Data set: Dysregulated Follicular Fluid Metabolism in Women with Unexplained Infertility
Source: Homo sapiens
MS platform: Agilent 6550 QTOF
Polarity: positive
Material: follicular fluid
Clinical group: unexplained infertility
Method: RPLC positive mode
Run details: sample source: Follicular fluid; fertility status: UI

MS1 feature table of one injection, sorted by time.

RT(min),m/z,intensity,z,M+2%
8.42,348.2847,3.7e3,-,-
8.42,354.3305,3.5e3,-,-
8.42,532.3192,3.3e3,-,-
8.42,283.2578,3.1e3,-,-
8.42,485.2784,3.1e3,-,-
8.42,438.3707,3.1e3,-,-
8.47,558.2883,1.4e4,1,-
8.47,628.3740,1.3e4,2,-
8.47,975.6260,7.5e3,1,-
8.47,296.2901,6.4e3,-,-
8.47,995.5951,5.3e3,1,-
8.47,582.2862,4.9e3,-,-
8.47,486.3664,4.5e3,-,-
8.47,526.8011,4.0e3,-,-
8.47,550.3239,3.7e3,-,-
8.47,511.3772,3.5e3,-,-
8.47,785.9605,3.5e3,-,-
8.54,997.6118,1.5e4,1,-
8.54,551.3070,1.1e4,2,-
8.54,483.2418,1.1e4,1,-
8.54,963.6274,1.0e4,1,-
8.54,532.3752,7.7e3,-,-
8.54,452.3870,5.0e3,-,-
8.54,507.2401,4.2e3,-,-
8.54,484.2732,4.0e3,-,-
8.54,910.6175,3.8e3,-,-
8.54,466.4025,3.5e3,-,-
8.54,563.3073,3.3e3,-,-
8.54,271.6541,3.3e3,-,-
8.54,510.3913,2.9e3,-,-
8.54,880.6079,2.6e3,-,-
8.54,984.6532,2.3e3,-,-
8.58,616.4541,1.3e4,1,-
8.58,291.6425,1.0e4,2,-
8.58,798.9687,9.9e3,2,-
8.58,973.6121,7.3e3,-,-
8.58,650.3873,7.0e3,-,-
8.58,227.1966,6.3e3,-,-
8.58,810.9686,5.6e3,2,-
8.58,577.3955,3.9e3,-,-
8.58,314.2717,3.0e3,-,-
8.58,779.4802,2.3e3,-,-
8.58,789.9703,2.1e3,-,-
8.58,529.3075,2.1e3,-,-
8.63,526.3869,1.2e4,1,-
8.63,786.9689,1.1e4,2,-
8.63,590.3124,1.1e4,1,-
8.63,576.4013,7.7e3,-,-
8.63,530.4006,4.8e3,-,-
8.63,487.3547,3.9e3,-,-
8.63,473.3375,3.8e3,-,-
8.63,407.3297,3.0e3,-,-
8.63,924.6329,2.4e3,-,-
8.70,474.3022,1.6e4,-,-
8.70,660.4793,6.6e3,1,-
8.70,448.3363,5.8e3,-,-
8.70,124.9979,4.7e3,-,-
8.70,519.8185,2.6e3,-,-
8.70,968.6607,2.3e3,-,-
8.70,782.9552,2.1e3,2,-
8.70,766.9786,2.1e3,2,-
8.70,943.6618,2.0e3,-,-
8.75,304.2949,1.5e4,-,-
8.75,570.4122,1.5e4,1,-
8.75,512.4079,1.1e4,1,-
8.75,774.9690,1.0e4,2,-
8.75,620.4279,7.4e3,1,-
8.75,297.1639,4.4e3,-,-
8.75,949.6126,4.1e3,1,-
8.75,510.4276,3.3e3,-,-
8.75,575.3698,2.9e3,-,-
8.75,517.3630,2.6e3,-,-
8.75,451.3548,1.8e3,-,-
8.75,241.1754,1.6e3,-,-
8.82,919.6617,4.5e3,1,-
8.82,574.4241,4.2e3,1,-
8.82,704.5040,2.8e3,-,-
8.82,529.3651,2.6e3,-,-
8.82,527.4253,2.3e3,-,-
8.89,614.4391,1.3e4,1,-
8.89,664.4534,5.9e3,1,-
8.89,268.1450,4.3e3,-,-
8.89,619.3942,2.6e3,-,-
8.95,556.4332,1.0e4,1,-
8.95,658.4651,9.5e3,1,-
8.95,269.2217,9.3e3,1,-
8.95,356.3465,8.5e3,1,-
8.95,296.6637,6.5e3,-,-
8.95,708.4793,6.1e3,1,-
8.95,895.6621,5.4e3,1,-
8.95,618.4488,4.5e3,-,-
8.95,595.3729,3.5e3,-,-
8.95,284.3261,3.4e3,-,-
8.95,561.3910,1.9e3,-,-
8.95,663.4216,1.7e3,-,-
8.95,613.4088,1.7e3,-,-
8.95,748.5299,1.5e3,-,-
9.01,600.4586,9.3e3,1,-
9.01,526.4221,7.8e3,-,-
9.01,599.4343,3.2e3,-,-
9.01,770.9573,3.0e3,-,-
9.01,289.1745,1.9e3,-,-
9.01,617.4189,1.5e3,-,-
9.11,762.9697,1.7e4,2,-
9.11,540.3385,1.3e4,-,-
9.11,921.6771,5.2e3,1,-
9.11,752.5049,5.0e3,1,-
9.11,706.4994,4.2e3,-,-
9.11,662.4735,3.8e3,1,-
9.11,639.3995,3.3e3,-,-
9.11,412.3143,2.5e3,-,-
9.11,429.2102,2.4e3,-,-
9.11,171.1347,2.2e3,-,-
9.11,738.4376,1.7e3,-,-
9.11,425.2819,1.5e3,-,-
9.14,267.6431,1.5e4,-,-
9.14,644.4849,6.7e3,1,-
9.14,702.4909,6.6e3,1,-
9.14,796.5287,3.5e3,1,-
9.14,754.9797,3.2e3,-,-
9.14,998.6450,2.3e3,-,-
9.14,604.4310,2.2e3,-,-
9.14,516.8113,2.0e3,-,-
9.21,562.3544,1.6e4,2,-
9.21,570.4477,1.0e4,1,-
9.21,507.3193,6.6e3,2,-
9.21,553.8397,5.8e3,-,-
9.21,683.4237,4.0e3,1,-
9.21,554.3486,3.8e3,-,-
9.21,407.7614,3.7e3,-,-
9.21,258.1061,3.5e3,-,-
9.21,505.2605,3.4e3,-,-
9.21,438.2922,3.2e3,-,-
9.21,755.9801,2.8e3,2,-
9.21,767.9837,2.7e3,-,-
9.21,288.6747,2.6e3,-,-
9.21,784.4681,1.4e3,-,-
9.28,775.9767,1.2e4,2,-
9.28,313.2684,9.9e3,-,-
9.28,999.6491,9.7e3,-,-
9.28,485.2684,7.9e3,1,-
9.28,688.5105,5.3e3,1,-
9.28,746.5172,4.2e3,1,-
9.28,727.4500,4.2e3,-,-
9.28,788.4769,3.5e3,2,-
9.28,750.5242,3.4e3,-,-
9.28,282.2169,2.8e3,-,-
9.28,507.2606,2.5e3,-,-
9.28,554.4515,2.4e3,-,-
9.28,800.9833,2.0e3,2,-
9.32,584.3667,1.7e4,2,-
9.32,352.3151,1.1e4,-,-
9.32,283.2688,1.1e4,-,-
9.32,353.2603,8.7e3,-,-
9.32,329.2422,8.7e3,1,-
9.32,280.6506,8.0e3,-,-
9.32,614.4735,7.7e3,1,-
9.32,305.2424,6.6e3,-,-
9.32,335.2890,5.3e3,-,-
9.32,575.8537,5.1e3,-,-
9.32,771.4734,4.4e3,1,-
9.32,349.2681,4.3e3,-,-
9.32,298.3418,4.3e3,-,-
9.32,794.5492,3.0e3,-,-
9.32,790.5392,2.9e3,-,-
9.32,374.2983,2.7e3,-,-
9.32,768.9897,2.7e3,-,-
9.32,840.5569,2.7e3,-,-
9.32,255.2265,2.4e3,-,-
9.32,603.2850,2.1e3,-,-
9.37,423.3544,8.7e3,-,-
9.37,592.3290,8.7e3,1,-
9.37,658.4975,6.5e3,1,-
9.37,560.3029,5.9e3,-,-
9.37,452.3734,5.5e3,-,-
9.37,541.3245,5.3e3,2,-
9.37,570.2566,5.2e3,-,-
9.37,732.5362,4.2e3,-,-
9.37,337.2744,4.0e3,-,-
9.37,501.3669,3.1e3,-,-
9.37,692.4833,3.0e3,-,-
9.37,414.3498,2.6e3,-,-
9.37,371.2484,2.3e3,-,-
9.37,596.2684,2.1e3,-,-
9.43,415.3143,1.7e4,1,-
9.43,594.3441,1.0e4,1,-
9.43,653.2907,8.7e3,1,-
9.43,441.3656,8.2e3,-,-
9.43,266.2796,7.5e3,-,-
9.43,309.2846,7.0e3,-,-
9.43,354.3308,6.2e3,-,-
9.43,395.2907,5.4e3,-,-
9.43,596.3615,5.1e3,1,-
9.43,376.3143,5.1e3,-,-
9.43,598.4457,4.7e3,-,-
9.43,485.3549,4.6e3,-,-
9.43,702.5241,4.5e3,-,-
9.43,580.2848,4.5e3,1,-
9.43,339.2830,4.2e3,-,-
9.43,265.2481,3.8e3,-,-
